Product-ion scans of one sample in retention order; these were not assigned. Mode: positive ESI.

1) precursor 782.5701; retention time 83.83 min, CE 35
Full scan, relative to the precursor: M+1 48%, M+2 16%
| m/z | rel. int. |
|---|---|
| 262.129 | 43 |
| 263.087 | 11 |
| 362.742 | 14 |
| 502.221 | 21 |
| 518.630 | 13 |
| 565.824 | 13 |
| 597.357 | 31 |
| 599.717 | 13 |
| 655.612 | 11 |
| 711.289 | 32 |
| 723.663 | 35 |
| 758.924 | 33 |
| 764.300 | 100 |
| 766.047 | 13 |

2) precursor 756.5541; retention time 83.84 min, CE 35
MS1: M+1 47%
| m/z | rel. int. |
|---|---|
| 301.051 | 39 |
| 336.981 | 42 |
| 455.529 | 45 |
| 478.429 | 75 |
| 495.857 | 67 |
| 497.608 | 24 |
| 518.680 | 48 |
| 519.757 | 33 |
| 529.384 | 57 |
| 535.572 | 100 |
| 735.008 | 88 |
| 739.558 | 85 |

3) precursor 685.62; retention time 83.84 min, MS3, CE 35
| m/z | rel. int. |
|---|---|
| 353.616 | 10 |
| 502.480 | 49 |
| 626.539 | 100 |

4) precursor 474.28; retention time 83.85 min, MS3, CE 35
| m/z | rel. int. |
|---|---|
| 202.957 | 23 |
| 320.736 | 100 |
| 399.814 | 32 |

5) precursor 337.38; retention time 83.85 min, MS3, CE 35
| m/z | rel. int. |
|---|---|
| 120.903 | 39 |
| 134.990 | 31 |
| 137.128 | 35 |
| 147.102 | 34 |
| 161.083 | 54 |
| 162.887 | 44 |
| 177.213 | 90 |
| 179.159 | 30 |
| 187.067 | 44 |
| 245.111 | 46 |
| 249.369 | 58 |
| 263.240 | 83 |
| 277.337 | 41 |
| 319.363 | 100 |

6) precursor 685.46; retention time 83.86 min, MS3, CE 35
| m/z | rel. int. |
|---|---|
| 502.500 | 78 |
| 503.228 | 7 |
| 626.384 | 100 |

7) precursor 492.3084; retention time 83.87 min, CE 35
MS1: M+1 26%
| m/z | rel. int. |
|---|---|
| 337.262 | 89 |
| 474.236 | 100 |

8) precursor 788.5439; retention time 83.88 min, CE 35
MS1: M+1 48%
| m/z | rel. int. |
|---|---|
| 603.534 | 100 |

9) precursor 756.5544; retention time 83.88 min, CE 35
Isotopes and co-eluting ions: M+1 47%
| m/z | rel. int. |
|---|---|
| 314.347 | 33 |
| 397.919 | 100 |
| 478.093 | 42 |
| 503.664 | 37 |
| 556.798 | 31 |
| 739.193 | 55 |

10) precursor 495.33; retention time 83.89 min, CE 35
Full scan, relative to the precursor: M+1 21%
| m/z | rel. int. |
|---|---|
| 183.986 | 27 |
| 476.413 | 100 |
| 477.397 | 76 |

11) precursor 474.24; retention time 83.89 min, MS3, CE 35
| m/z | rel. int. |
|---|---|
| 194.072 | 46 |
| 280.475 | 42 |
| 299.361 | 38 |
| 320.289 | 100 |
| 337.369 | 97 |
| 346.078 | 83 |
| 438.193 | 18 |

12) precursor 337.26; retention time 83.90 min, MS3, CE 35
| m/z | rel. int. |
|---|---|
| 109.015 | 23 |
| 121.060 | 74 |
| 133.065 | 24 |
| 135.129 | 27 |
| 149.027 | 40 |
| 161.042 | 62 |
| 163.239 | 28 |
| 175.070 | 40 |
| 179.017 | 25 |
| 190.978 | 24 |
| 243.160 | 26 |
| 245.320 | 47 |
| 263.319 | 100 |
| 319.255 | 85 |

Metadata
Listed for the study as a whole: food metagenome, blank sample
Mass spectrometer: LTQ-FT (Thermo Fisher Scientific)
Run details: food: Bread; organism: food metagenome
Dataset: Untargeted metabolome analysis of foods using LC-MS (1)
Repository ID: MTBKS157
